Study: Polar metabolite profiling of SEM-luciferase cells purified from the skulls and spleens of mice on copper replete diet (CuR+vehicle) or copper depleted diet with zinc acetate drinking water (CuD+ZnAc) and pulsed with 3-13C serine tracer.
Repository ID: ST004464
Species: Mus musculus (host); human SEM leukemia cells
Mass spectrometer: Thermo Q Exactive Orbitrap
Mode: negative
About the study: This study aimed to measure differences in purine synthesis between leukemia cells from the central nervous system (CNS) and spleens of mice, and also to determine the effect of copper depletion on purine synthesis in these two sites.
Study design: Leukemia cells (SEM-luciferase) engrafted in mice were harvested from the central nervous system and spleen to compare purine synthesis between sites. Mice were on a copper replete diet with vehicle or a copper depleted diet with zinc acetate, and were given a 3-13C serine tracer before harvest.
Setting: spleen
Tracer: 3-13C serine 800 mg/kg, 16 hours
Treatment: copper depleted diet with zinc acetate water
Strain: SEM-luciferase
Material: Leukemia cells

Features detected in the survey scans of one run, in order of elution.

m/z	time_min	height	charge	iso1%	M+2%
672.153	8.67	1.4e6	-	-	-
461.075	8.67	1.4e6	-	-	-
505.064	8.67	1.3e6	-	-	-
687.104	8.67	1.2e6	-	-	-
690.174	8.67	1.2e6	-	-	-
350.976	8.67	1.2e6	-	-	-
344.050	8.67	7.0e5	-	-	-
147.043	8.69	2.4e6	-	-	-
157.124	8.69	1.1e6	-	-	-
289.030	8.69	8.2e5	-	-	-
164.012	8.71	3.5e6	-	-	-
291.084	8.71	2.2e6	-	-	-
315.082	8.71	2.0e6	-	-	-
329.113	8.71	1.9e6	-	-	-
353.010	8.71	1.3e6	-	-	-
483.106	8.71	1.3e6	-	-	-
306.008	8.71	1.0e6	-	-	-
187.025	8.71	9.2e5	-	-	-
346.057	8.71	7.8e5	-	-	-
293.052	8.71	7.4e5	-	-	-
218.036	8.71	6.9e5	-	-	-
168.028	8.73	3.5e6	-	-	-
305.052	8.73	3.3e6	-	-	-
505.145	8.73	2.2e6	-	-	-
201.022	8.73	1.3e6	-	-	-
749.183	8.73	1.0e6	-	-	-
893.226	8.73	9.4e5	-	-	-
145.999	8.73	6.7e5	-	-	-
108.043	8.73	6.7e5	-	-	-
385.126	8.73	5.9e5	-	-	-
412.064	8.75	1.9e6	1	36	-
398.003	8.75	1.4e6	-	-	-
139.023	8.75	1.4e6	-	-	-
91.717	8.75	7.4e5	-	-	-
397.116	8.75	6.0e5	-	-	-
114.056	8.75	5.2e5	-	-	-
168.043	8.76	2.7e6	-	-	-
550.118	8.76	1.9e6	-	-	-
573.149	8.76	1.8e6	-	-	-
570.999	8.76	1.7e6	-	-	-
146.053	8.76	1.6e6	-	-	-
259.985	8.76	1.5e6	-	-	-
345.064	8.76	8.8e5	-	-	-
169.015	8.76	8.6e5	-	-	-
199.025	8.76	5.5e5	-	-	-
189.004	8.76	5.3e5	-	-	-
276.988	8.76	4.9e5	-	-	-
358.092	8.78	2.7e6	-	-	-
265.057	8.78	1.1e6	-	-	-
364.992	8.78	7.4e5	-	-	-
366.069	8.78	7.1e5	-	-	-
152.012	8.78	5.2e5	-	-	-
276.037	8.78	4.7e5	-	-	-
261.062	8.80	1.2e6	-	-	-
80.965	8.82	1.9e6	-	-	-
175.002	8.82	1.0e6	-	-	-
301.066	8.82	9.5e5	-	-	-
205.160	8.82	9.3e5	-	-	-
546.128	8.82	5.2e5	-	-	-
491.129	8.84	1.7e6	-	-	-
183.971	8.84	1.5e6	-	-	-
572.002	8.84	8.5e5	-	-	-
122.985	8.84	8.3e5	-	-	-
95.980	8.84	8.2e5	-	-	-
401.017	8.84	7.7e5	-	-	-
339.960	8.84	7.4e5	-	-	-
142.051	8.84	6.7e5	-	-	-
130.051	8.84	6.6e5	-	-	-
229.987	8.84	6.3e5	-	-	-
308.982	8.84	5.7e5	-	-	-
523.075	8.84	5.5e5	-	-	-
377.044	8.84	5.1e5	-	-	-
319.049	8.84	4.4e5	-	-	-
96.009	8.84	4.3e5	-	-	-
88.041	8.86	3.6e6	-	-	-
333.068	8.86	2.0e6	-	-	-
308.063	8.86	1.4e6	-	-	-
114.020	8.86	1.4e6	-	-	-
88.004	8.86	1.1e6	-	-	-
353.054	8.86	7.7e5	-	-	-
116.072	8.86	4.3e5	-	-	-
154.013	8.88	1.6e6	-	-	-
278.999	8.88	1.1e6	-	-	-
336.328	8.88	1.1e6	-	-	-
476.082	8.88	9.3e5	-	-	-
862.158	8.88	8.2e5	-	-	-
431.078	8.88	8.1e5	-	-	-
343.092	8.88	8.1e5	-	-	-
279.072	8.88	7.2e5	-	-	-
394.053	8.88	6.8e5	-	-	-
193.008	8.88	6.1e5	-	-	-
335.063	8.88	5.9e5	-	-	-
321.084	8.88	4.8e5	-	-	-
402.050	8.88	4.6e5	-	-	-
394.065	8.88	4.6e5	-	-	-
226.997	8.88	3.9e5	-	-	-
357.155	8.88	3.7e5	-	-	-
197.977	8.90	1.4e6	-	-	-
718.114	8.90	1.0e6	-	-	-
315.097	8.90	7.3e5	-	-	-
